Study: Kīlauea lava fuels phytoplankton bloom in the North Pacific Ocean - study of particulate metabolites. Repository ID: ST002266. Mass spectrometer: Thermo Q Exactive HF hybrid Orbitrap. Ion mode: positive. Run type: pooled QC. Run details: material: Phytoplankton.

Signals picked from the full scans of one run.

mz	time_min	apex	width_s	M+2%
188.5635	11.25	1.2e5	5	-
299.2582	11.25	7.6e4	6	-
111.5222	11.26	4.8e4	24	-
111.0206	11.26	4.3e5	6	-
222.6092	11.26	5.0e4	6	-
122.5562	11.26	4.9e4	10	-
199.9881	11.29	4.3e5	5	-
132.0353	11.29	5.0e4	42	-
103.0344	11.29	3.5e4	17	-
103.9559	11.30	2.0e5	3	-
156.9907	11.30	1.4e5	3	-
156.9907	11.32	1.3e5	2	-
183.0099	11.32	4.2e4	105	-
130.5218	11.32	9.5e4	181	-
452.3947	11.33	3.8e4	5	-
201.0109	11.34	5.6e4	215	-
124.0413	11.34	8.1e4	5	-
95.0496	11.35	1.2e5	3	-
111.5380	11.35	3.9e4	7	-
188.5634	11.35	1.6e5	1	-
156.9906	11.35	1.4e5	2	-
413.3240	11.36	4.8e4	4	-
180.0219	11.36	3.9e4	7	-
391.3419	11.36	1.1e5	4	-
408.3685	11.36	9.0e4	4	-
102.0917	11.36	9.0e4	3	-
111.0205	11.37	4.1e5	2	-
94.5466	11.37	1.6e5	19	-
209.0767	11.38	8.4e4	3	-
124.0413	11.38	6.9e4	5	-
369.2977	11.38	6.5e4	5	-
168.9607	11.38	6.5e4	217	-
131.0351	11.38	4.6e4	6	-
95.0496	11.39	1.1e5	2	-
364.3422	11.39	5.5e4	5	-
199.9880	11.39	4.7e5	6	-
169.0088	11.40	4.9e4	32	-
111.0206	11.40	4.4e5	5	-
156.9906	11.41	1.4e5	4	-
207.0176	11.41	3.9e4	14	-
